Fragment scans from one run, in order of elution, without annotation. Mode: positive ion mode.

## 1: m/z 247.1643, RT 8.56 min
(124.0863 : 100)
(247.1642 : 28)
(165.1146 : 12)
(148.0898 : 6)
(206.1371 : 6)
(189.1111 : 2)
(125.9743 : 2)
(207.1346 : 2)
(108.8808 : 2)
(125.0900 : 2)
(206.1601 : 1)

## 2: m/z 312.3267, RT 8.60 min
(312.3261 : 100)
(228.9539 : 13)
(250.8407 : 10)

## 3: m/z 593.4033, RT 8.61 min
(593.3994 : 100)
(213.0797 : 16)
(421.2400 : 16)
(462.2259 : 13)
(392.2057 : 11)
(481.3190 : 11)
(309.1376 : 8)
(571.2735 : 4)

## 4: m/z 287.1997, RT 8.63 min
(287.2028 : 100)
(245.1539 : 24)
(211.1193 : 19)
(185.9581 : 16)
(131.0493 : 15)
(269.1994 : 14)
(201.0741 : 14)
(217.1321 : 13)
(175.0751 : 12)
(149.0591 : 12)
(157.0665 : 12)
(185.0943 : 12)
(231.1275 : 11)
(259.2150 : 11)
(245.1894 : 8)
(163.1588 : 8)

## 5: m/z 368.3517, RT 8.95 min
(368.3557 : 100)
(282.3093 : 47)
(326.3470 : 27)
(329.1259 : 10)
(308.3272 : 8)
(298.3146 : 6)
(327.8468 : 4)
(97.0508 : 4)
(309.1656 : 3)
(326.9835 : 3)

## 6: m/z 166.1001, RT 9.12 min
(166.0994 : 100)
(124.0863 : 58)
(125.0780 : 8)
(113.0315 : 4)
(149.0959 : 4)
(136.0741 : 4)
(108.0634 : 3)
(74.0046 : 1)
(124.1428 : 1)

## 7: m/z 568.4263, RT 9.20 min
(568.4274 : 100)
(181.0998 : 45)
(177.1647 : 38)
(404.3093 : 37)
(95.0886 : 35)
(237.1567 : 31)
(223.1463 : 31)
(119.0852 : 30)
(159.0812 : 29)
(109.0969 : 27)
(148.1214 : 27)
(333.2609 : 24)
(119.0462 : 22)
(183.1119 : 21)
(345.2487 : 21)
(251.1775 : 19)
(203.1799 : 19)
(221.1582 : 18)
(243.2106 : 16)
(215.1711 : 16)
(255.2043 : 13)
(290.1916 : 10)

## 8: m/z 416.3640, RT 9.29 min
(416.3638 : 100)
(151.0734 : 20)
(286.9534 : 13)
(152.0843 : 10)
(150.0733 : 9)
(275.2021 : 9)
(80.9479 : 9)
(195.0928 : 9)
(202.1274 : 6)
(385.9242 : 3)

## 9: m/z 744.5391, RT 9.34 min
(744.5304 : 100)
(573.4884 : 19)
(686.5030 : 13)
(444.3097 : 13)
(215.1765 : 10)
(573.3932 : 8)
(572.3845 : 8)
(632.4352 : 5)

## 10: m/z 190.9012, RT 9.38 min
(191.1340 : 100)
(191.0930 : 68)
(191.0473 : 27)
(190.8962 : 10)

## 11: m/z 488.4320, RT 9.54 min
(430.3830 : 100)
(430.4361 : 27)
(250.0879 : 26)
(353.1680 : 23)
(384.7441 : 13)
(431.3026 : 10)
(165.0890 : 5)

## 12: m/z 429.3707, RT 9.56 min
(429.3687 : 100)
(165.0891 : 47)
(177.0921 : 12)
(109.1079 : 4)
(191.1015 : 4)
(205.1230 : 4)
(401.3374 : 4)
(201.1284 : 3)
(149.0958 : 3)
(233.1483 : 3)
(229.1541 : 2)
(219.1336 : 2)
(207.2140 : 2)
(151.0724 : 2)
(107.0812 : 2)
(85.1005 : 2)
(111.0548 : 2)
(270.1874 : 2)
(285.2097 : 2)
(385.3399 : 2)
(175.1059 : 2)
(133.1026 : 2)

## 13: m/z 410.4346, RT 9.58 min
(410.4328 : 100)
(186.1823 : 18)
(214.2146 : 13)

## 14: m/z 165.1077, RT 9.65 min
(165.1094 : 100)
(148.0834 : 28)
(124.0840 : 13)
(108.0426 : 7)
(107.0694 : 6)
(125.0836 : 6)

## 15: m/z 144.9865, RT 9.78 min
(121.9657 : 100)
(144.9838 : 65)
(131.9611 : 30)
(103.9566 : 21)
(142.0188 : 5)
(123.8397 : 3)
(132.9593 : 3)

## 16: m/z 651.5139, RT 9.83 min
(651.5128 : 100)
(101.0667 : 11)
(648.9789 : 3)

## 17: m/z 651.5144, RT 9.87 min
(651.5168 : 100)
(379.2766 : 13)
(528.5757 : 11)
(487.7713 : 7)
(379.6754 : 5)

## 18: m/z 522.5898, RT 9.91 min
(522.5943 : 100)
(522.6639 : 13)
(522.5485 : 10)

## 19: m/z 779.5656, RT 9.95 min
(779.5624 : 100)
(339.2949 : 18)

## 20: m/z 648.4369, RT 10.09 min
(607.4171 : 100)
(607.5215 : 29)
(607.4755 : 25)
(608.4167 : 13)
(608.1617 : 5)
(607.8529 : 5)

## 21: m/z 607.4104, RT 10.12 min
(607.4085 : 100)
(244.7101 : 3)

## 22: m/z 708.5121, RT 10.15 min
(663.4501 : 100)
(708.5114 : 79)
(551.3209 : 59)
(495.2647 : 53)
(327.0744 : 41)
(607.3912 : 39)
(439.2020 : 37)
(383.1436 : 32)
(664.4525 : 16)
(663.5903 : 7)
(495.3294 : 7)
(251.0386 : 4)
(663.5176 : 4)
(551.2009 : 3)
(665.4572 : 3)
(664.5518 : 3)
(494.7965 : 3)
(363.1761 : 3)
(366.0459 : 3)
(375.0194 : 2)
(644.3550 : 2)
(328.0947 : 2)

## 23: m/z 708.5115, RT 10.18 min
(663.4501 : 100)
(708.5095 : 71)
(551.3256 : 39)
(607.3886 : 32)
(495.2691 : 26)
(327.0763 : 25)
(439.1989 : 19)
(664.4548 : 16)
(383.1394 : 15)
(608.3968 : 5)
(552.3352 : 3)
(667.5248 : 3)
(562.5153 : 2)
(607.4505 : 2)
(251.0446 : 2)
(496.2667 : 2)
(328.1051 : 2)
(704.5220 : 2)
(439.1328 : 2)
(441.2099 : 2)
(583.1357 : 2)
(307.1162 : 2)

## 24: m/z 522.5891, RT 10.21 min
(522.5991 : 100)
(522.6060 : 91)
(522.6964 : 14)
(522.0649 : 2)

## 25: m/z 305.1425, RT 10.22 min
(231.8891 : 100)
(263.1112 : 81)
(144.9874 : 25)

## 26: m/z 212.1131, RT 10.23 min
(119.0609 : 100)
(159.0907 : 47)
(212.1164 : 45)

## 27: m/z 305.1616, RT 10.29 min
(185.1016 : 100)

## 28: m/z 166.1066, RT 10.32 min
(124.0851 : 100)
(125.0740 : 59)
(85.0426 : 29)
(108.0615 : 24)
(148.0833 : 23)
(149.0865 : 20)

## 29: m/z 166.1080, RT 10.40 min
(124.0883 : 100)
(125.0718 : 28)
(124.1145 : 12)
(107.0617 : 9)
(110.0672 : 6)
(124.1411 : 2)

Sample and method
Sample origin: Rosmarinus officinalis
Acquired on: Maxis II qTOF
Sample: setting: plant zone 6; material: leaf; method: Maxis II qTOF
Project: Rosmarinus officinalis - Rosemary plant - 3D molecular cartography
